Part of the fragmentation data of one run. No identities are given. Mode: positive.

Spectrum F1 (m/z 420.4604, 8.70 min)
122.0601 7
150.0923 7
180.1235 7
249.2036 17
261.2005 9
264.1913 16
276.1884 10
278.2067 21
279.2098 9
290.2097 100
291.2100 16
292.2173 7
402.3312 29
403.3332 17

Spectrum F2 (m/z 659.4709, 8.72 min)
151.0743 72
226.9470 95
239.0694 50
341.2080 56
347.2520 49
354.3121 52
388.8630 54
460.4002 56
478.2675 56
488.2869 60
621.3611 64
622.4829 51
654.8474 57
657.4162 100

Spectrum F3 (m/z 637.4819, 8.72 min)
110.0027 18
147.1130 76
226.9460 28
235.1382 20
260.9880 18
307.2620 21
319.1245 17
337.0231 100
355.2306 23
393.0816 69
469.1149 48
525.1752 58
581.2426 71
582.2534 32

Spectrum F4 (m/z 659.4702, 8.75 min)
133.0976 30
167.1077 33
171.8779 34
226.9528 61
263.1229 27
277.0091 32
309.0467 27
325.2667 38
339.2811 100
340.2865 47
355.2293 65
642.4322 28
657.4097 48
657.4854 34

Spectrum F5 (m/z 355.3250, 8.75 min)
109.0995 54
125.1312 62
196.0357 45
220.9287 100
288.9170 72
295.2746 47
300.2062 45
302.2581 61
332.1824 52
332.2913 51
333.2098 59
335.2915 70
338.3229 51
353.2705 80

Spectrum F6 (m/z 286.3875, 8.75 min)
164.1493 67
219.1337 56
220.9222 67
224.0935 51
242.9869 84
266.1757 56
267.2061 51
268.1569 100
268.2921 48
283.2751 56
284.2929 39
284.3262 59

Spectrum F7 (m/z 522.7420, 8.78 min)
150.0990 10
159.8601 12
189.0483 10
243.0948 11
248.0507 10
256.1275 10
262.9022 10
271.3170 9
325.2101 10
373.6704 11
413.2029 9
479.2702 100
480.2740 31
520.5822 11

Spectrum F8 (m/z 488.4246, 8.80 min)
165.0907 21
177.0663 21
203.0972 23
220.9304 22
294.9311 21
298.1161 100
299.1180 29
300.1116 57
319.1576 24
343.6869 21
354.2644 21
431.3518 22
486.2719 46
486.3513 24

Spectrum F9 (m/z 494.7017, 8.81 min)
158.9550 71
197.1034 73
220.9689 86
226.9515 93
248.0564 81
276.1536 100
297.2737 78
325.1734 93
356.9119 76
424.8864 75
426.9032 75
461.4905 81
485.8410 75
492.3995 73

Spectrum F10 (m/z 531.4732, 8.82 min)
136.0709 48
178.0239 45
180.1008 33
226.9483 49
251.2344 100
264.0669 44
288.1620 44
304.1640 34
330.2794 33
386.3000 42
404.2897 43
407.2678 47
408.2662 47
425.2791 64

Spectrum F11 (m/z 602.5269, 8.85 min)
209.0611 10
253.1136 16
257.1488 24
287.0933 9
295.0661 9
298.1143 100
299.1223 43
300.1136 19
368.1944 13
369.3215 9
486.2737 14
487.2782 42
488.2841 13
489.2882 16

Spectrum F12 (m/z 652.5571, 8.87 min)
105.0660 67
158.9736 70
199.1385 78
215.0986 67
233.1151 80
239.0876 70
243.9406 67
338.9751 67
377.2198 70
475.3265 78
516.8346 71
649.3964 77
650.4027 100
650.4636 87

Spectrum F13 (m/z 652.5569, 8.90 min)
226.9484 74
259.1660 40
317.0859 47
339.2852 100
349.6584 45
389.2633 43
401.2274 54
425.3316 40
430.9111 43
452.3077 41
649.4142 91
649.5023 50
650.4119 40
652.5629 49

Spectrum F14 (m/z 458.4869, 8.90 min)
125.0910 62
145.0990 46
153.0914 44
286.1326 65
287.2515 40
354.1199 52
356.8368 41
362.2788 39
411.3017 100
424.2322 40
441.1351 55
455.3318 73
456.2784 52
456.3453 82

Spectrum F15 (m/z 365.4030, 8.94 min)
136.9225 51
158.1664 63
159.0814 51
182.0088 60
213.0251 46
230.8382 57
234.1491 49
279.1065 50
302.8881 76
308.2914 55
341.1917 55
347.2994 56
360.3119 74
363.2155 100

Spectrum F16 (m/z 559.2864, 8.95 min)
149.0553 90
239.1460 92
244.1364 77
278.1301 90
288.9242 90
299.1659 90
302.0888 94
323.1043 77
383.2352 100
424.9071 85
441.1610 85
476.1277 100
494.9853 81
557.3863 98

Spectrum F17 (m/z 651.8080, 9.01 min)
337.3058 100
338.3091 22
339.2849 5

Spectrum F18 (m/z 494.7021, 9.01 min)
154.0511 30
208.9548 36
288.9208 29
300.1168 35
326.2207 27
332.2879 37
343.3114 41
346.1250 29
352.3008 33
399.7703 31
430.9207 32
491.4624 29
491.9728 42
492.3057 100

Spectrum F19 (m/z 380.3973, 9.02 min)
139.1558 22
242.9219 19
295.1912 50
296.1971 29
301.2092 25
302.2152 23
313.2018 100
328.2729 23
332.2262 26
337.3053 98
338.3091 38
338.3524 19
351.6641 20
378.3361 30

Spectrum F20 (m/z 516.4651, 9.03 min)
147.0598 43
193.0682 39
219.0631 38
240.2329 45
251.2346 83
252.2572 48
257.2434 51
258.2510 38
313.2633 41
327.7214 49
384.0577 41
386.3028 38
414.3034 100
475.3332 36

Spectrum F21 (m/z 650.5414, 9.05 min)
276.0544 60
304.0653 72
313.1623 50
316.1969 55
337.3017 87
338.3151 58
341.2133 51
360.1018 45
542.3029 46
591.3915 55
609.5059 52
625.4330 47
626.4465 55
647.4376 100

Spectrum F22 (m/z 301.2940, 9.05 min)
95.0870 69
120.0845 66
123.1132 66
130.1019 67
140.1575 67
212.0934 83
235.1336 55
243.2100 64
247.1742 78
257.2503 89
258.2502 73
259.2508 100
285.1739 61
286.2461 64

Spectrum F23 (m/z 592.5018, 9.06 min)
107.0849 12
295.1876 27
296.1428 13
298.1170 100
300.1122 30
313.1987 16
324.1517 14
331.2105 14
472.2913 12
488.2849 65
489.2884 33
490.2860 23
548.3188 18
551.4295 27

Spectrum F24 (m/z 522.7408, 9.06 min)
147.0788 95
159.0862 79
161.0655 100
165.0914 90
166.0876 95
217.1140 86
272.1442 91
324.9882 88
348.2641 84
371.1437 76
455.3391 98
479.2816 76
480.7805 91
483.2962 81

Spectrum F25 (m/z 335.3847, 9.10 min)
109.1023 66
111.1140 60
180.8396 56
204.1288 63
209.1440 71
214.0949 57
276.2181 100
292.1869 65
297.3052 57
298.1090 60
303.2333 68
303.7402 63
324.0413 59
332.2193 75

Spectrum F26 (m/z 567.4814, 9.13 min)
217.1167 59
226.9505 100
228.0701 55
278.1358 50
312.2382 55
342.8067 61
363.9205 51
430.9128 92
482.2825 51
485.3469 57
554.1516 52
556.6329 73
565.2350 61
567.4807 55

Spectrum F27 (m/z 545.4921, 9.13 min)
111.1156 32
193.0102 30
204.0463 30
251.2366 100
252.2456 31
253.2437 33
393.7392 36
407.1689 29
421.2919 45
421.4977 27
468.2550 32
503.3479 32
525.8439 30
529.8088 27

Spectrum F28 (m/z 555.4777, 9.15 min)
181.0110 36
226.9487 30
231.1373 34
237.0264 32
282.0966 34
299.2339 33
301.2112 42
341.2136 30
409.1312 30
537.9902 30
544.0686 34
553.3068 100
553.3759 38
555.4782 33

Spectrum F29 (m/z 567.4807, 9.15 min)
145.1061 57
150.0845 65
158.9591 66
204.0634 60
226.9489 100
236.1477 58
279.2024 54
315.9631 57
407.2803 55
417.6778 58
440.3157 57
533.3377 56
546.8716 64
565.3693 87

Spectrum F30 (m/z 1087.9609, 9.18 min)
371.0254 3
532.7920 4
554.2972 3
555.3231 100
555.4427 3
556.3286 30
557.3267 11
558.3160 6
1001.9244 3

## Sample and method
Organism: Cyanobacteria
Mass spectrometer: maXis
Preparation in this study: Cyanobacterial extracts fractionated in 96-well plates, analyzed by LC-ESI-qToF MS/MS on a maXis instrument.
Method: LC-ESI-qToF MS/MS, maXis
Study: Cyanobacteria
MassIVE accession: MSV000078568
